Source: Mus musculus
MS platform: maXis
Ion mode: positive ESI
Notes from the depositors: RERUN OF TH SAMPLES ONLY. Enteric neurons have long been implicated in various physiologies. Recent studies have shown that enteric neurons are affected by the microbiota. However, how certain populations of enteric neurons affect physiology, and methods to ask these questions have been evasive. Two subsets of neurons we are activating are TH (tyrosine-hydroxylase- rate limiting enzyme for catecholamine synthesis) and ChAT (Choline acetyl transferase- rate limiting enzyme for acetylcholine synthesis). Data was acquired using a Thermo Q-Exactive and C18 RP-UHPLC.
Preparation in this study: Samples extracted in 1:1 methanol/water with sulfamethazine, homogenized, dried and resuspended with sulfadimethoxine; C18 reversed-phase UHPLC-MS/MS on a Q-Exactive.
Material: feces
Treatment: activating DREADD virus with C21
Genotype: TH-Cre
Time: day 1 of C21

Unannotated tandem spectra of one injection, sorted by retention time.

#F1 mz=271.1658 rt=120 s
94.066 107; 98.098 135; 110.069 59; 126.093 85; 131.001 126; 132.926 54; 136.077 180; 137.079 74; 138.091 77; 144.100 97; 149.014 70; 152.072 58; 153.102 77; 154.085 101; 171.112 76; 188.917 55; 253.158 59; 271.164 1000

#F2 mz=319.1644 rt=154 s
84.082 28; 101.058 32; 119.061 107; 120.063 29; 201.105 27; 219.113 589; 220.116 83; 247.119 23; 257.079 23; 266.037 24; 319.165 1000

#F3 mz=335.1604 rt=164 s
66.043 29; 70.067 35; 84.081 70; 120.084 52; 123.046 69; 132.083 37; 135.056 79; 151.011 34; 189.105 32; 189.136 29; 217.100 34; 235.107 773; 236.110 126; 335.159 1000

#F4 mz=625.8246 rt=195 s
331.954 23; 455.987 30; 475.994 23; 477.992 44; 478.994 33; 540.007 63; 541.008 88; 558.017 24; 559.016 31; 622.030 390; 623.032 1000; 624.033 166

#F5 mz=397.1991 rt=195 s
70.065 46; 84.081 93; 107.048 70; 110.071 50; 131.001 76; 136.074 50; 148.110 86; 149.014 86; 167.091 54; 176.109 126; 192.139 129; 201.001 51; 216.139 131; 234.148 1000; 235.156 107; 310.976 46

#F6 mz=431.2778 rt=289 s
159.114 100; 187.147 40; 242.197 45; 253.191 40; 320.245 42; 355.264 140; 429.239 67; 431.274 1000

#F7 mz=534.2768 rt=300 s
145.099 41; 411.225 113; 412.226 55; 429.233 217; 430.232 39; 445.219 43; 447.243 863; 448.245 266; 465.252 1000; 466.254 209; 467.254 67; 481.248 49; 483.262 311; 484.267 62; 493.252 130; 494.246 37; 511.255 180; 512.262 77

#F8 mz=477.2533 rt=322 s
133.099 28; 149.126 24; 213.165 30; 227.179 28; 381.313 23; 393.320 26; 395.227 82; 413.167 31; 413.238 185; 431.245 713; 432.253 149; 433.252 52; 449.257 1000; 450.263 222; 451.264 60; 467.273 42; 475.346 41

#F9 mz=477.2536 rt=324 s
107.084 70; 109.099 57; 121.103 52; 143.083 77; 147.110 50; 173.133 78; 175.029 50; 175.149 57; 287.200 55; 355.260 58; 395.228 73; 413.232 156; 431.245 545; 432.252 141; 449.256 1000; 450.264 224; 474.324 52

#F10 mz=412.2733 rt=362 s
107.087 420; 119.085 257; 133.103 402; 135.121 338; 147.116 300; 161.134 227; 175.113 224; 235.167 283; 261.180 428; 339.264 265; 351.054 251; 355.259 394; 357.282 1000; 358.286 373; 370.859 254; 395.223 344

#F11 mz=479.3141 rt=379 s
180.928 36; 479.312 1000

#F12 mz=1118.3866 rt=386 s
495.345 28; 497.359 489; 498.362 123; 499.366 21; 515.375 20; 644.012 1000; 645.019 102; 646.023 33

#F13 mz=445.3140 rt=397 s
146.104 57; 159.116 40; 189.168 53; 193.158 60; 201.162 45; 215.182 41; 365.143 46; 367.297 43; 383.162 73; 401.171 139; 419.179 88; 420.181 47; 425.345 45; 437.191 140; 445.314 1000

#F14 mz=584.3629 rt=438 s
475.997 34; 543.333 184; 544.338 62; 558.017 43; 561.345 1000; 562.350 362; 563.358 51; 579.357 353; 580.354 152

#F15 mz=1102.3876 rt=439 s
481.363 324; 482.368 104; 644.009 1000; 645.014 81; 646.014 29

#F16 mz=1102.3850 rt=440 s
481.363 374; 482.368 108; 483.370 47; 499.377 25; 644.010 1000; 645.010 130; 646.015 36

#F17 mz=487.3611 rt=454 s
263.043 65; 319.112 144; 320.117 56; 375.173 217; 376.178 48; 485.314 42; 487.359 1000

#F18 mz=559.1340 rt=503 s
80.949 18; 559.132 1000

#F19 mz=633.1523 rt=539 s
158.961 8; 223.062 13; 262.921 8; 268.990 8; 301.067 7; 356.064 8; 357.069 22; 361.022 8; 633.151 1000

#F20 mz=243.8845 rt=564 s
83.060 63; 107.060 59; 115.969 64; 124.088 1000; 148.086 169; 161.085 46; 184.889 69; 185.086 52; 192.874 103; 208.888 53; 210.884 67; 228.894 55

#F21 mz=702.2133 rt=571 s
184.886 195; 223.065 339; 225.044 152; 281.049 194; 285.012 227; 299.070 191; 300.062 185; 301.065 185; 341.020 159; 355.070 1000; 356.077 247; 357.062 187; 359.032 166; 361.019 152; 371.102 178; 373.083 161; 429.086 142; 699.477 182

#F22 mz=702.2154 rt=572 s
181.085 195; 206.897 180; 223.062 726; 281.052 182; 284.813 178; 285.009 306; 299.061 670; 341.025 229; 355.073 1000; 356.068 377; 357.068 343; 359.043 295; 371.107 478; 430.086 167

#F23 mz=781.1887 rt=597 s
184.891 10; 223.060 13; 225.051 10; 281.050 10; 284.818 18; 285.014 11; 298.082 10; 299.065 9; 301.062 17; 342.770 10; 355.072 22; 356.069 30; 357.069 29; 358.062 10; 371.098 15; 373.102 31; 431.083 20; 781.188 1000

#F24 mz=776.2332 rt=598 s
149.043 111; 223.062 322; 281.051 234; 285.009 389; 286.010 103; 299.064 401; 341.014 132; 355.070 1000; 356.073 441; 357.068 169; 359.028 356; 360.027 154; 371.101 451; 372.106 101; 373.091 124; 374.104 90; 429.089 220; 430.091 130

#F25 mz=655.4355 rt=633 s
123.042 29; 209.078 30; 417.242 29; 418.245 36; 443.302 53; 445.271 265; 446.279 76; 447.278 28; 460.297 887; 461.301 281; 655.432 1000

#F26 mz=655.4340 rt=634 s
115.964 63; 335.185 55; 343.101 65; 445.272 233; 446.283 81; 460.297 753; 461.300 198; 462.298 60; 655.437 1000

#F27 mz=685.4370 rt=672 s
685.436 1000

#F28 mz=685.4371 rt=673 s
685.435 1000

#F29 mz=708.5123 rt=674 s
123.043 40; 216.922 45; 237.107 41; 291.157 42; 383.138 46; 439.206 116; 495.266 725; 496.269 230; 497.269 86; 551.331 907; 552.334 331; 553.342 72; 607.392 1000; 608.397 402; 609.399 78; 663.452 875; 664.459 403; 665.452 68

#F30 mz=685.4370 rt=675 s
685.436 1000
